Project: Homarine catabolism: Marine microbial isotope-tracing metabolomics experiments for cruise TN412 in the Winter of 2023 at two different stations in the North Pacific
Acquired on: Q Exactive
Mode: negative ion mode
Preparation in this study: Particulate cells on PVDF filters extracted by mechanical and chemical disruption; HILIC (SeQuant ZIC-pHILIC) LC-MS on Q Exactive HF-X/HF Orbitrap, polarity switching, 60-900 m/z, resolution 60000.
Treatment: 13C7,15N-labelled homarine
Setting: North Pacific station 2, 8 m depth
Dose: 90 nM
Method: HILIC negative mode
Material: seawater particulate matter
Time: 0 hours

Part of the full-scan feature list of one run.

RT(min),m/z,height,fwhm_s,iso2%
13.92,216.089,8.1e4,16,-
13.92,84.019,7.9e4,32,-
13.92,160.062,7.5e4,15,-
13.92,61.027,7.2e4,19,-
13.92,127.050,6.9e4,19,-
13.92,92.032,6.0e4,33,-
13.92,200.057,5.8e4,12,-
13.92,191.093,5.7e4,18,-
13.92,79.029,5.6e4,25,-
13.92,204.089,5.4e4,15,-
13.92,137.046,5.1e4,24,-
13.92,228.089,5.0e4,29,-
13.92,110.024,4.9e4,12,-
13.92,176.082,4.7e4,25,-
13.92,94.040,4.6e4,43,-
13.93,82.040,3.4e5,37,-
13.93,61.017,2.5e5,7,-
13.93,111.055,2.0e5,18,-
13.93,138.066,1.5e5,16,-
13.93,160.051,1.5e5,9,-
13.93,61.115,1.3e5,44,-
13.93,214.081,1.3e5,31,-
13.93,111.019,1.0e5,10,-
13.93,164.082,6.9e4,15,-
13.93,117.045,5.9e4,9,-
13.93,174.078,5.9e4,33,-
13.93,121.059,4.6e4,9,-
13.95,121.029,1.9e5,17,-
13.95,108.019,1.8e5,17,-
13.95,115.003,8.0e4,12,-
13.95,158.046,6.1e4,26,-
13.97,96.008,6.3e4,31,-
13.97,150.030,6.0e4,18,-
13.97,240.946,4.5e4,33,-
13.97,123.030,4.1e4,7,-
13.98,163.062,3.5e5,30,-
13.98,118.040,3.1e5,24,-
13.98,133.051,3.0e5,24,-
13.98,171.067,2.8e5,24,-
13.98,159.067,2.8e5,17,-
13.98,66.009,2.7e5,18,-
13.98,95.024,2.5e5,26,-
13.98,107.024,2.4e5,30,-
13.98,124.051,2.2e5,30,-
13.98,86.024,2.0e5,28,-
13.98,121.040,1.9e5,24,-
13.98,179.056,1.3e5,10,-
13.98,67.029,1.3e5,14,-
13.98,99.019,1.0e5,24,-
13.98,166.062,8.4e4,20,-
13.98,184.062,8.3e4,10,-
13.98,146.035,8.3e4,24,-
13.98,200.094,7.9e4,13,-
13.98,161.083,7.9e4,22,-
13.98,139.050,7.7e4,13,-
13.98,152.046,7.6e4,23,-
13.98,185.083,7.4e4,12,-
13.98,210.078,6.9e4,23,-
13.98,135.030,6.8e4,13,-
13.98,158.072,6.8e4,19,-
13.98,165.077,6.7e4,23,-
13.98,84.044,6.6e4,16,-
13.98,191.057,6.2e4,20,-
13.98,120.019,6.1e4,21,-
13.98,117.020,6.0e4,7,-
13.98,95.060,5.7e4,42,-
13.98,225.089,5.4e4,29,-
13.98,167.057,4.3e4,8,-
13.98,142.040,4.1e4,50,-
13.98,151.051,4.0e4,27,-
14.00,130.040,3.8e5,24,-
14.00,122.035,3.6e5,13,-
14.00,90.009,3.1e5,15,-
14.00,123.055,2.9e5,25,-
14.00,107.043,2.9e5,24,-
14.00,110.035,2.7e5,24,-
14.00,75.993,2.5e5,215,-
14.00,175.062,2.0e5,21,-
14.00,162.067,1.9e5,24,-
14.00,146.071,1.8e5,13,-
14.00,177.078,1.7e5,19,-
14.00,93.008,1.7e5,12,-
14.00,149.046,1.7e5,16,-
14.00,116.024,1.4e5,21,-
14.00,172.062,1.3e5,20,-
14.00,96.056,1.2e5,32,-
14.00,133.040,1.2e5,21,-
14.00,119.024,1.2e5,17,-
14.00,135.055,1.1e5,19,-
14.00,89.013,1.1e5,21,-
14.00,190.073,1.1e5,14,-
14.00,134.071,1.0e5,26,-
14.00,119.060,1.0e5,10,-
14.00,202.073,1.0e5,22,-
14.00,164.046,7.8e4,24,-
14.00,115.029,7.7e4,13,-
14.00,174.067,7.7e4,11,-
14.00,123.019,7.3e4,11,-
14.00,84.008,6.5e4,56,-
14.00,193.073,6.2e4,20,-
14.00,196.062,6.0e4,19,-
14.00,156.056,5.9e4,16,-
14.00,93.045,5.0e4,10,-
14.00,72.008,4.9e4,21,-
14.00,188.057,4.8e4,17,-
14.00,143.035,3.8e4,17,-
14.01,135.067,6.6e4,21,-
14.01,119.035,4.7e4,19,-
14.01,217.073,3.9e4,8,-
14.03,61.001,1.8e5,10,-
14.03,98.024,1.6e5,27,-
14.03,76.003,5.6e4,14,-
14.05,129.091,7.0e4,41,-
14.05,203.093,5.9e4,57,-
14.05,155.036,4.9e4,14,-
14.06,162.959,3.0e5,4,-
14.06,228.932,1.9e5,5,-
14.06,188.939,1.6e5,6,-
14.06,96.959,1.1e5,5,-
14.06,294.905,9.4e4,6,-
14.06,71.013,4.9e4,28,-
14.09,104.024,6.8e4,18,-
14.11,138.019,6.4e4,45,-
14.11,322.919,6.4e4,80,-
14.11,162.078,5.5e4,40,-
14.11,181.014,4.4e4,10,-
14.11,188.094,4.0e4,8,-
14.11,211.945,3.9e4,17,-
14.12,169.051,5.2e4,35,-
14.14,61.027,5.1e4,17,-
14.14,240.946,4.3e4,9,-
14.17,61.003,8.7e4,16,-
14.17,174.974,5.3e4,69,-
14.22,272.924,5.0e4,63,-
14.23,61.017,3.0e5,8,-
14.23,190.974,9.7e4,75,-
14.23,188.057,4.7e4,11,-
14.23,196.062,3.9e4,8,-
14.23,230.105,3.9e4,10,-
14.23,212.239,3.8e4,7,-
14.23,258.920,3.8e4,9,-
14.25,245.914,4.5e4,25,-
14.28,191.975,5.1e4,75,-
14.29,133.984,1.1e5,62,-
14.29,156.056,7.4e4,19,-
14.31,241.012,7.1e4,6,-
14.31,346.877,3.9e4,10,-
14.32,166.957,3.5e5,7,-
14.32,180.958,3.3e5,122,-
14.32,228.932,2.4e5,7,-
14.32,162.959,2.2e5,4,-
14.32,80.011,2.1e5,4,-
14.32,96.959,1.9e5,3,-
14.32,156.942,1.7e5,123,-
14.32,78.918,1.5e5,4,-
14.32,96.969,1.4e5,66,-
14.32,80.916,1.2e5,4,-
14.32,144.975,1.1e5,4,-
14.32,222.915,8.8e4,9,-
14.32,312.902,6.9e4,42,-
14.32,206.937,5.0e4,14,-
14.34,154.061,4.2e4,13,-
14.34,122.071,4.1e4,18,-
14.36,232.924,4.1e4,11,-
14.39,238.949,1.3e5,122,-
14.40,214.081,1.2e5,20,-
14.42,173.977,4.4e4,35,-
14.43,61.036,6.2e4,25,-
14.43,240.946,4.1e4,28,-
14.45,61.027,6.0e4,19,-
14.46,66.009,2.4e5,8,-
14.46,107.043,1.9e5,9,-
14.46,108.019,1.6e5,5,-
14.46,69.008,1.1e5,9,-
14.46,76.987,9.1e4,7,-
14.46,84.019,9.1e4,9,-
14.46,140.046,8.4e4,4,-
14.46,173.083,8.3e4,8,-
14.46,137.046,5.0e4,7,-
14.46,188.057,4.6e4,12,-
14.46,127.050,4.5e4,28,-
14.46,204.089,4.5e4,27,-
14.46,123.019,4.0e4,27,-
14.46,79.029,4.0e4,23,-
14.46,84.044,3.9e4,8,-
14.46,162.078,3.9e4,27,-
14.48,76.990,2.8e5,60,-
14.48,98.035,8.0e4,7,-
14.48,150.030,5.1e4,8,-
14.48,179.057,4.1e4,12,-
14.51,265.910,6.1e4,44,-
14.51,215.009,4.2e4,14,-
14.53,256.947,7.6e4,48,-
14.53,228.089,5.3e4,17,-
14.53,151.062,5.2e4,7,-
14.53,94.004,4.8e4,19,-
14.53,142.040,3.9e4,25,-
14.56,280.906,6.9e4,30,-
14.56,248.922,6.5e4,37,-
14.57,61.001,2.1e5,8,-
14.57,277.918,4.9e4,21,-
14.57,338.896,3.9e4,29,-
14.59,239.949,3.8e4,11,-
14.60,192.972,4.9e4,94,-
14.60,264.928,3.8e4,27,-
14.63,206.952,6.8e4,64,-
14.63,169.098,4.5e4,83,-
14.68,188.954,6.3e4,16,-
14.70,304.921,7.2e4,19,-
14.70,249.423,4.9e4,13,-
14.71,61.115,1.1e5,4,-
14.71,134.981,1.1e5,64,-
14.71,198.956,9.3e4,122,-
14.71,245.914,4.9e4,10,-
14.71,115.029,4.0e4,19,-
14.71,283.630,3.9e4,63,-
14.73,212.132,4.5e4,49,-
14.73,191.093,3.9e4,13,-
14.74,122.035,2.2e5,18,-
14.74,107.043,1.7e5,22,-
14.74,164.046,5.1e4,7,-
14.74,185.083,4.3e4,11,-
14.74,72.008,3.9e4,9,-
14.76,117.019,4.6e4,11,-
14.76,150.030,4.2e4,10,-
14.76,249.921,3.9e4,6,-
14.77,132.983,3.7e5,132,-
14.81,172.976,1.7e5,123,-
14.81,148.112,3.8e4,20,-
14.82,148.961,1.5e5,115,-
14.82,143.107,1.0e5,43,-
14.82,257.921,9.4e4,9,-
14.82,215.009,5.2e4,11,-
14.85,61.017,1.4e5,9,-
14.85,61.036,6.8e4,25,-
14.85,230.967,4.2e4,22,-
14.85,203.093,3.8e4,10,-
14.88,214.081,1.5e5,30,-
14.88,176.932,1.3e5,4,-
14.90,200.986,1.5e5,4,-
14.91,215.074,1.7e5,219,-
14.93,103.998,3.1e5,16,-
14.94,91.021,2.8e5,126,-
14.97,97.030,3.8e5,18,-
15.05,123.999,2.7e5,12,-
15.06,198.918,3.3e5,12,-
15.11,218.894,3.1e5,14,-
15.15,138.937,3.6e5,16,-
15.15,198.927,2.4e5,10,-
15.15,98.965,2.0e5,6,-
15.17,226.910,2.0e5,6,-
15.20,96.870,2.6e5,8,-
15.20,97.965,1.8e5,6,-
15.23,66.009,3.9e5,7,-
15.23,157.051,2.8e5,7,-
15.26,137.940,3.6e5,25,-
15.26,217.897,1.5e5,12,-
15.34,141.001,1.7e5,12,-
15.38,73.028,3.0e5,37,-
15.38,434.814,2.7e5,13,-
15.38,91.021,2.6e5,220,-
15.38,135.944,2.0e5,44,-
15.39,157.015,3.4e5,35,-
15.39,255.233,1.7e5,18,-
15.41,336.847,9.2e4,11,-
15.42,212.132,6.7e4,13,-
15.49,128.967,1.3e5,12,-
15.49,154.965,1.0e5,8,-
15.49,112.998,5.4e4,13,-
15.49,358.828,4.2e4,7,-
15.50,169.051,8.9e4,9,-
15.50,238.879,8.8e4,25,-
15.50,61.005,5.5e4,12,-
15.50,296.869,4.1e4,24,-
15.50,149.035,3.9e4,8,-
15.52,107.024,3.4e5,19,-
15.52,96.969,1.7e5,41,-
15.52,108.039,1.0e5,16,-
15.52,131.043,4.7e4,7,-
15.55,239.105,5.5e4,11,-
15.55,238.891,3.9e4,10,-
15.57,76.987,2.4e5,4,-
15.57,110.043,1.1e5,23,-
15.57,115.014,4.7e4,14,-
15.58,71.013,4.3e4,18,-
15.58,164.065,3.9e4,13,-
15.60,61.036,6.7e4,25,-
15.63,102.055,4.4e4,10,-
15.65,210.908,5.3e4,40,-
15.66,87.019,5.8e4,22,-
15.68,189.041,3.8e4,11,-
15.69,237.124,4.0e4,34,-
15.73,214.081,1.3e5,8,-
15.73,117.020,9.4e4,11,-
15.74,176.932,1.5e5,38,-
15.74,93.017,4.2e4,17,-
15.76,242.904,5.7e4,45,-
15.76,201.089,4.6e4,7,-
15.76,212.017,4.0e4,16,-
15.76,82.960,3.9e4,7,-
15.77,158.934,6.2e4,43,-
15.82,61.001,2.6e5,6,-
15.82,194.930,1.0e5,30,-
15.85,234.923,6.1e4,30,-
15.85,197.083,4.6e4,28,-
15.89,80.011,5.4e4,101,-
15.90,175.024,1.4e5,10,-
15.90,117.020,1.1e5,4,-
15.90,134.054,5.5e4,21,-
15.90,211.912,5.1e4,26,-
15.90,195.067,5.0e4,6,-
15.90,152.082,4.4e4,18,-
15.90,252.921,4.1e4,24,-
15.92,100.039,1.4e5,10,-
15.92,84.008,1.2e5,37,-
15.92,129.030,6.8e4,67,-
15.92,182.056,5.8e4,14,-
15.92,171.138,4.6e4,7,-
15.93,76.990,2.7e5,58,-
15.93,204.089,9.8e4,44,-
15.93,187.081,5.5e4,14,-
15.93,227.105,4.2e4,13,-
15.93,88.003,4.0e4,15,-
15.95,146.071,2.8e5,55,-
15.95,190.073,2.0e5,35,-
15.95,110.043,1.6e5,19,-
15.95,108.039,1.3e5,12,-
15.95,203.093,1.2e5,13,-
15.95,158.072,1.0e5,43,-
15.95,110.024,1.0e5,18,-
15.95,119.035,9.7e4,33,-
15.95,176.057,7.9e4,36,-
15.95,243.100,7.7e4,51,-
15.95,185.046,6.9e4,49,-
15.95,131.060,5.7e4,41,-
15.95,218.068,5.7e4,52,-
15.95,174.041,5.1e4,24,-
15.95,124.059,4.8e4,11,-
15.95,119.043,4.7e4,29,-
15.95,139.062,4.7e4,17,-
15.95,192.089,4.4e4,9,-
15.97,166.061,2.1e5,12,-
15.97,184.062,1.5e5,39,-
15.97,92.032,1.2e5,22,-
15.97,117.045,9.8e4,34,-
15.97,84.044,9.2e4,44,-
15.97,177.041,8.2e4,10,-
15.97,164.057,6.9e4,13,-
15.97,170.047,6.8e4,27,-
15.97,186.067,5.4e4,19,-
15.97,96.032,5.2e4,7,-
15.97,223.074,4.9e4,10,-
15.97,163.050,4.6e4,12,-
15.97,192.077,4.5e4,26,-
15.97,165.066,4.2e4,8,-
15.97,112.003,4.1e4,9,-
15.97,194.057,3.9e4,9,-
15.97,163.070,3.9e4,11,-
15.98,92.013,5.8e4,60,-
15.98,128.034,5.7e4,5,-
15.98,160.070,5.7e4,46,-
16.00,132.983,2.7e5,24,-
16.00,103.029,5.7e4,36,-
16.00,149.082,5.5e4,42,-
16.01,117.020,1.6e5,8,-
16.01,119.060,1.5e5,29,-
16.01,137.054,8.1e4,8,-
16.01,107.060,4.0e4,12,-
16.01,82.048,3.9e4,24,-
16.03,84.019,1.9e5,48,-
16.03,151.062,1.2e5,44,-
16.03,154.061,1.0e5,36,-
16.03,225.089,9.6e4,25,-
16.03,149.035,5.7e4,22,-
16.03,244.084,5.6e4,11,-
16.03,187.073,4.7e4,49,-
16.04,61.002,1.3e5,10,-
16.04,259.095,4.5e4,20,-
16.04,224.094,4.2e4,24,-
16.07,78.918,5.8e4,20,-
16.07,138.937,3.9e4,9,-
16.09,146.024,4.4e4,6,-
16.11,108.056,2.2e5,55,-
16.11,132.019,1.1e5,22,-
16.11,131.043,5.9e4,30,-
16.14,213.089,1.1e5,13,-
16.14,149.054,8.5e4,40,-
16.14,242.105,7.2e4,34,-
16.14,201.089,7.1e4,23,-
16.14,98.965,5.7e4,12,-
16.14,189.041,5.5e4,4,-
16.14,149.071,5.0e4,29,-
16.14,188.954,4.0e4,8,-
16.15,164.082,1.3e5,41,-
16.15,164.065,7.6e4,43,-
16.15,123.067,6.5e4,56,-
16.15,256.947,6.3e4,13,-
16.15,110.037,5.0e4,12,-
16.15,136.014,4.0e4,7,-
16.17,132.983,3.3e5,12,-
